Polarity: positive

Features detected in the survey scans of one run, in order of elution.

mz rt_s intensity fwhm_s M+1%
297.099 730 1.1e1 11 -
135.938 730 5.1e0 8 -
277.197 731 2.6e1 7 -
282.290 731 1.1e1 10 -
391.316 733 1.2e1 17 -
183.936 733 1.2e1 7 -
113.022 734 7.1e0 7 -
102.515 735 1.7e1 19 -
109.975 735 8.4e0 10 -
356.306 737 1.6e1 7 -
147.941 737 1.1e1 18 -
111.525 737 1.0e1 7 -
125.979 737 1.0e1 16 -
286.921 737 8.1e0 13 -
241.905 738 1.4e1 8 -
171.155 738 9.1e0 8 -
112.972 738 9.1e0 10 -
133.937 738 7.1e0 6 -
109.520 738 5.1e0 26 -
252.876 739 1.3e1 8 -
227.141 739 1.0e1 7 -
128.042 739 6.1e0 8 -
154.977 740 1.3e1 16 -
400.324 740 5.1e0 7 -
153.967 741 1.3e1 19 -
153.138 741 7.1e0 9 -
102.096 741 6.1e0 7 -
183.937 742 8.1e0 7 -
108.970 743 8.1e0 8 -
454.388 743 4.1e0 7 -
182.973 744 3.1e1 18 -
143.003 744 2.0e1 10 -
147.961 744 1.4e1 16 -
101.078 745 1.9e1 22 -
187.940 745 1.7e1 11 -
128.965 745 7.6e0 12 -
102.974 745 7.1e0 8 -
100.969 746 1.9e1 18 -
184.936 746 1.4e1 16 -
156.999 746 1.0e1 8 -
137.972 747 2.1e1 17 -
291.911 747 1.3e1 6 -
125.975 747 1.0e1 6 -
113.021 747 7.1e0 9 -
111.527 748 1.3e1 6 -
178.999 748 1.3e1 4 -
146.966 748 6.1e0 13 -
286.925 749 6.1e0 6 -
272.902 750 7.1e0 9 -
484.413 751 1.3e1 8 -
189.939 751 1.2e1 4 -
183.974 751 7.1e0 8 -
144.971 751 6.1e0 11 -
221.100 751 4.1e0 7 -
114.969 752 1.1e1 9 -
118.965 752 6.1e0 12 -
423.359 753 5.1e0 6 -
196.011 753 3.0e0 7 -
241.898 754 1.7e1 19 -
109.978 754 8.1e0 11 -
181.938 755 1.3e1 14 -
101.075 756 1.8e1 11 -
185.936 756 1.4e1 6 -
119.966 756 1.3e1 15 -
125.972 756 8.1e0 14 -
297.098 757 2.9e1 11 -
184.939 757 1.5e1 10 -
313.924 757 9.1e0 12 -
135.936 757 5.1e0 12 -
205.097 758 2.5e1 9 -
101.081 758 2.4e1 5 -
111.524 758 8.1e0 14 -
171.158 758 6.1e0 14 -
187.936 759 1.4e1 10 -
100.341 759 4.1e0 10 -
279.178 760 2.3e1 13 -
154.977 761 2.0e1 9 -
179.082 761 7.1e0 7 -
133.942 761 6.5e0 12 -
102.098 761 6.1e0 21 -
106.525 761 4.1e0 10 -
189.940 763 1.0e1 8 -
102.012 763 7.1e0 8 -
101.634 763 3.0e0 8 -
137.977 764 1.7e1 34 -
291.909 765 1.2e1 14 -
281.070 765 1.0e1 12 -
108.915 765 9.1e0 16 -
139.996 766 2.7e1 20 -
297.101 766 1.2e1 5 -
245.898 767 2.3e1 19 -
100.965 767 2.0e1 47 -
187.939 767 1.4e1 21 -
100.468 767 6.1e0 10 -
199.192 767 5.1e0 5 -
140.964 768 1.5e1 11 -
108.969 768 7.8e0 7 -
171.165 768 7.1e0 7 -
113.025 768 4.1e0 7 -
114.079 768 3.0e0 6 -
